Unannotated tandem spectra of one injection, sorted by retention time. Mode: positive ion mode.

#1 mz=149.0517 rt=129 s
105.0269; 100

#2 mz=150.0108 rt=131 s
105.0289; 100
148.1693; 14
150.0071; 22

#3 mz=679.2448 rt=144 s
221.8546; 4
320.0078; 8
337.1048; 80
365.1365; 100
366.1382; 38
367.1412; 10
368.1295; 6
392.9172; 5
539.0389; 6
551.9612; 4
562.9953; 4
606.9711; 6

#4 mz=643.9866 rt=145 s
149.0582; 56
284.0974; 43
310.8705; 26
325.2005; 26
329.9615; 24
334.0995; 32
337.1010; 31
348.9189; 24
357.3637; 24
359.2511; 25
365.1221; 40
389.1056; 44
416.7872; 44
456.9846; 35
479.0639; 26
488.0700; 28
499.1673; 32
530.8058; 31
611.6167; 31
623.8845; 29
624.0164; 34
640.9950; 100

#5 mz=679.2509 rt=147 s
337.1061; 41
338.1097; 16
365.1344; 100
366.1405; 22
367.1375; 5

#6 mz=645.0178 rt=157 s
253.1002; 33
293.0651; 25
337.1070; 50
365.1530; 28
366.1393; 45
383.0381; 30
419.1219; 32
427.2797; 26
443.0298; 26
464.0891; 27
466.4235; 29
478.0259; 23
516.8807; 28
520.8857; 36
528.9187; 30
557.0124; 25
596.9272; 40
602.0222; 28
610.3234; 27
622.0333; 28
641.6917; 27
645.0123; 100

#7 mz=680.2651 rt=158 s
161.9911; 4
229.0396; 5
304.7618; 4
321.0244; 5
337.1022; 49
338.0912; 6
338.1113; 9
339.1592; 4
365.1367; 100
365.3573; 6
366.1363; 22
367.1405; 5
423.9757; 4
458.0057; 4
473.1052; 4
502.9233; 4
513.6190; 6
529.4531; 4
585.3961; 5
622.0200; 5

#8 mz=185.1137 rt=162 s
78.9931; 6
81.0644; 5
84.9535; 5
117.9567; 4
123.0779; 6
128.0849; 7
133.0150; 4
141.9528; 11
142.9680; 6
142.9926; 5
145.1021; 4
145.9269; 5
147.0307; 8
160.9691; 6
163.1206; 16
169.1055; 5
172.0372; 5
178.1855; 8
181.9502; 13
183.1338; 5
185.1131; 100

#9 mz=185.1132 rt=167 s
84.9544; 10
115.9609; 9
125.9838; 6
134.9574; 5
139.0681; 7
148.9591; 7
149.0111; 6
155.0681; 8
163.1244; 13
163.9485; 8
165.0551; 11
172.9774; 10
180.0004; 8
181.1261; 10
185.1135; 100

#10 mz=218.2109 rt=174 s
105.0284; 14
106.0317; 6
106.8999; 2
112.9890; 3
161.0981; 4
171.0219; 4
182.0645; 4
184.0005; 5
195.0441; 13
200.1948; 3
204.0527; 4
208.0754; 4
213.9783; 3
215.0174; 11
216.1450; 3
218.2133; 100

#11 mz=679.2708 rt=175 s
337.1036; 43
338.1112; 9
365.1366; 100
366.1389; 15

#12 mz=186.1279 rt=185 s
79.0159; 7
94.0329; 7
102.9703; 6
107.0599; 10
117.0731; 5
125.0537; 5
139.0515; 6
143.0702; 10
143.9562; 5
145.9264; 8
146.9575; 13
149.0086; 13
149.1309; 12
163.0855; 8
163.1124; 100
164.1138; 5
167.0225; 5
175.0448; 7
181.1245; 35
181.9645; 9
183.1209; 6
186.1290; 23

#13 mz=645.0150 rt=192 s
149.0552; 43
215.0020; 28
266.9322; 35
296.8478; 34
307.1419; 29
337.1086; 65
389.9927; 32
397.0707; 28
408.1890; 28
447.9129; 30
465.4755; 33
489.0225; 30
497.2412; 30
505.8539; 33
522.4407; 39
532.9448; 25
545.7543; 28
550.9858; 27
554.9719; 27
559.2914; 27
603.0333; 43
645.0096; 100

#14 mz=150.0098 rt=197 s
88.0097; 26
105.0290; 100
106.0302; 24
132.1035; 30

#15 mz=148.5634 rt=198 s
81.9820; 49
105.0301; 100

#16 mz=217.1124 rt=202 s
105.0293; 77
139.0397; 34
163.0327; 41
177.9603; 54
178.9972; 43
192.9945; 36
195.0386; 48
200.9694; 70
205.0907; 59
215.0194; 100

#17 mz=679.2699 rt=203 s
258.0964; 4
322.0152; 4
337.1028; 42
338.1064; 15
365.1382; 100
366.1405; 35
367.1452; 5
381.9414; 5
456.0027; 9
522.9618; 4
567.8844; 5
585.5048; 4
618.8259; 6
638.3425; 4

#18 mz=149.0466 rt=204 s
81.0599; 14
105.0287; 100
133.0627; 23

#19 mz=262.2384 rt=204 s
122.0770; 49
137.9583; 47
167.0198; 44
225.0618; 69
234.1771; 42
244.1083; 40
245.2336; 40
262.2354; 100

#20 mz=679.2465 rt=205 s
337.1038; 35
338.1122; 9
365.1353; 100
366.1390; 20

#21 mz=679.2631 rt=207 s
337.1033; 40
338.1151; 13
344.0983; 4
365.1357; 100
366.1418; 21
571.0401; 4

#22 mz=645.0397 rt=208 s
210.9890; 51
244.8949; 69
287.0518; 100
372.9500; 47
373.0391; 69
406.0816; 71
413.0379; 47
418.0538; 58
420.9840; 44
421.2334; 51
479.1103; 42
482.4728; 47
485.0200; 40
503.1791; 40
508.5393; 47
526.0235; 53
535.0734; 51
544.0494; 64
567.8366; 53
594.6415; 71
599.9279; 67
622.0419; 44

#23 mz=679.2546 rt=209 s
151.1073; 4
168.0946; 4
216.1295; 5
240.9638; 4
290.1776; 5
337.1050; 57
338.1020; 14
365.1374; 100
366.1375; 28
368.1524; 6
537.9658; 5
568.1764; 5
626.0066; 5
636.0500; 4

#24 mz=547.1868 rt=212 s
233.0554; 8
233.0815; 16
286.0827; 9
312.9637; 9
328.9464; 9
336.8052; 6
337.0714; 7
337.1071; 100
338.1158; 19
357.9931; 8
373.2218; 8
389.9197; 10
390.0731; 8
395.1464; 6
406.4951; 7
409.9963; 6
414.0279; 7
436.0109; 8
459.0146; 8
481.0412; 8
501.5820; 9
544.2100; 6

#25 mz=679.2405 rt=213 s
248.0438; 5
287.1027; 5
337.1030; 67
338.1034; 5
365.1373; 100
366.1413; 24
568.4100; 4
594.8156; 4

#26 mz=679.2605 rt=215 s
335.1102; 5
337.1035; 26
338.1042; 6
339.1100; 5
365.1353; 100
366.1409; 28
367.1458; 4
368.1521; 5
592.5314; 4
636.5024; 4

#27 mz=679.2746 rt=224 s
214.9289; 4
334.0376; 4
337.0324; 4
337.1060; 88
338.1089; 17
344.9566; 4
354.9073; 4
365.1347; 100
366.1382; 21
373.0800; 4
376.2666; 5
406.0138; 4
513.1510; 4
554.4598; 7
583.0747; 5
585.9670; 5
617.0677; 4
653.9531; 5

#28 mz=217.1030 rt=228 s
105.0274; 11
149.0099; 8
193.0137; 6
206.1070; 9
207.0551; 7
213.9603; 6
215.0247; 8
217.1045; 100

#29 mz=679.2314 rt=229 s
311.9818; 5
337.1043; 51
338.1013; 12
365.1365; 100
366.1426; 23
367.1309; 6
517.9055; 5
541.2598; 4
557.0444; 6
627.0308; 4
677.4664; 5

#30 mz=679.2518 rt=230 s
337.1028; 70
338.1122; 14
348.0910; 4
357.9312; 4
365.1372; 100
366.1368; 24
369.3044; 5
394.0116; 5
626.8977; 4

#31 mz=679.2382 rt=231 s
165.0693; 4
209.1141; 4
337.0383; 5
337.1046; 39
338.1150; 6
365.1353; 100
366.1421; 19
367.1238; 4
521.0929; 4
525.0532; 5
580.4501; 7
587.1456; 4

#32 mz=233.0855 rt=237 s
105.0364; 100
159.0469; 75
161.1386; 75
164.9856; 66
179.0038; 84
191.9617; 56
197.0066; 53
229.0084; 56

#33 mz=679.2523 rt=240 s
243.0972; 7
337.1047; 60
338.1031; 11
365.1338; 100
366.1384; 34
377.9630; 5
405.1662; 6
411.0100; 4
493.0266; 4
554.9007; 4
676.2507; 4

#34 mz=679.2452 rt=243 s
117.9936; 4
337.1032; 73
338.1055; 14
365.1374; 100
366.1419; 37
480.1303; 5
518.5696; 5
547.4347; 5
586.3920; 5
623.1683; 7
630.9756; 5
677.4151; 5

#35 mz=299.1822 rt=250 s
145.1294; 6
205.0403; 6
235.8686; 9
236.2373; 6
239.0878; 6
241.1020; 6
242.0538; 8
244.0532; 6
244.8459; 6
248.9940; 7
253.1731; 6
263.0801; 6
268.0911; 7
276.0528; 6
276.2607; 6
279.2303; 8
281.1740; 6
281.2106; 7
290.1232; 11
297.1484; 5
297.2345; 6
299.1816; 100

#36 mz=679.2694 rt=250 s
337.1036; 37
365.1361; 100
366.1389; 22
568.9469; 4

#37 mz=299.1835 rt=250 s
230.9927; 3
253.1848; 9
254.1823; 5
258.2735; 3
263.2318; 3
274.9388; 3
277.0018; 5
280.1884; 3
281.0029; 3
288.1440; 6
292.8970; 3
299.1833; 100

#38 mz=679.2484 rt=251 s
129.0522; 4
204.9292; 4
271.1232; 4
337.1057; 60
338.0924; 5
338.1166; 6
365.1348; 100
366.1406; 27
367.1449; 7
539.0061; 4

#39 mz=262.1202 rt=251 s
250.1229; 100

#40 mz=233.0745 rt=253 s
85.0960; 46
113.0557; 62
160.9873; 41
197.0098; 54
209.0587; 97
210.1272; 51
215.0142; 51
215.0306; 62
221.1481; 100

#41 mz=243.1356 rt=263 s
172.9909; 6
174.8987; 5
174.9821; 5
197.0372; 9
229.1786; 8
243.1342; 100

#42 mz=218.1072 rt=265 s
105.0234; 34
134.8842; 32
135.1108; 52
158.8966; 36
177.0245; 54
179.0029; 100
197.0077; 98
204.0538; 54
215.0149; 90
218.1054; 40

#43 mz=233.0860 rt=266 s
105.0293; 100
150.9224; 44
154.9415; 64
160.9801; 46
167.9531; 59
170.0911; 56
179.0069; 62
189.0836; 67
191.0861; 72
210.1268; 54
211.9762; 41

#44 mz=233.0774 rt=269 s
132.9764; 7
141.0273; 8
188.0897; 8
200.0650; 7
204.0630; 7
215.0242; 6
216.0674; 8
220.9090; 8
233.0801; 100

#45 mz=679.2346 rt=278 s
158.9624; 5
276.9254; 4
337.1028; 46
338.1083; 13
339.1101; 9
341.2531; 4
362.1599; 4
365.1340; 100
366.1406; 37
369.0504; 4
406.8065; 5
410.0295; 4
452.1614; 5
468.4351; 5
470.2225; 5
532.9427; 4
543.7442; 9
556.5480; 5
568.1261; 4
569.0046; 7
632.1893; 6
640.1853; 6

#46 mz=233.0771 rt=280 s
173.1275; 6
184.9870; 4
191.1015; 10
197.0067; 13
200.0944; 7
200.9794; 17
203.9717; 5
209.9753; 4
215.0283; 4
225.0147; 5
233.0782; 100

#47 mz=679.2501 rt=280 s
178.1213; 4
233.0751; 6
261.0280; 4
299.9464; 7
302.9357; 6
303.1590; 4
337.1060; 51
338.1026; 17
365.1347; 100
366.1353; 29
367.1548; 5
408.9784; 5
626.7498; 6

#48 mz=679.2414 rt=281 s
265.0966; 4
333.9562; 5
337.1056; 50
338.1051; 5
365.0870; 4
365.1359; 100
366.1443; 27
367.1564; 5
394.2010; 6
597.6387; 4
636.4961; 4

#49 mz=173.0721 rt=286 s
84.9631; 11
131.9263; 16
149.9388; 26
151.9341; 5
153.9454; 7
154.1187; 8
173.0746; 100

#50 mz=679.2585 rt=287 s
337.1023; 49
338.0612; 6
338.1083; 13
365.1367; 100
366.1401; 12
367.1542; 4
478.1693; 5

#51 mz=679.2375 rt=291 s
309.1366; 5
337.1055; 70
365.0842; 6
365.1374; 100
366.1432; 27
367.1385; 7
396.9928; 5
400.7873; 5
533.0046; 4

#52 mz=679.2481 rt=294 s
337.1034; 53
338.1105; 18
339.1114; 4
365.1373; 100
366.1390; 22
367.1501; 10
430.0878; 5
457.2047; 4

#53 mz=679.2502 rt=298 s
337.1069; 56
338.1046; 13
365.1385; 100
366.1403; 24

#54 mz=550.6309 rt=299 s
142.9346; 8
172.9755; 5
195.0064; 5
225.0348; 5
254.9821; 9
309.1275; 6
313.8736; 7
336.9736; 5
337.1016; 24
359.2242; 4
360.0989; 5
399.1504; 5
450.4095; 7
511.2821; 7
516.9342; 6
523.2234; 4
548.5916; 4
550.6288; 100

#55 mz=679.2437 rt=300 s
337.1054; 36
338.1163; 15
365.1380; 100
366.1402; 22

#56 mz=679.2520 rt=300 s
134.9960; 5
337.1067; 63
338.1039; 9
365.0826; 4
365.1378; 100
366.1079; 4
366.1411; 26
662.8987; 4
677.4871; 5

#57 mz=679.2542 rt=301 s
283.1487; 5
337.1065; 66
338.1064; 15
365.1360; 100
365.1796; 5
366.1357; 24
449.2492; 4
677.4305; 5

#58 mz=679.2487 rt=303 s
337.1031; 57
338.1109; 22
365.1374; 100
366.1436; 27
421.2263; 4
651.1888; 5

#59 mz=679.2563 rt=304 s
337.1053; 28
338.1075; 10
365.1348; 100
366.1377; 23

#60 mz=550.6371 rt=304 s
142.9368; 13
192.9969; 6
209.0797; 6
225.0343; 6
230.9959; 8
245.0486; 8
289.0138; 5
291.1230; 5
293.1295; 4
317.8334; 7
337.1095; 5
338.1036; 8
339.1430; 6
421.2305; 5
424.7919; 4
441.9160; 7
518.9864; 4
548.6187; 4
550.6306; 100

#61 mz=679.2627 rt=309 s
337.0543; 4
337.1055; 33
338.1110; 14
365.1363; 100
366.1401; 26
367.1339; 5

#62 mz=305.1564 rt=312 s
176.0868; 7
199.8633; 8
214.0329; 5
253.9043; 6
271.0088; 6
299.8817; 6
305.1566; 100

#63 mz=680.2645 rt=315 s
337.1071; 34
338.1079; 7
365.1358; 100
366.1434; 15

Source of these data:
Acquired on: maXis
Study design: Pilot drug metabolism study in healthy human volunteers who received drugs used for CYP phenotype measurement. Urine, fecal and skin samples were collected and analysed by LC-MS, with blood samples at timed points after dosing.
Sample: run type: blank
Study: DrugMetabolism
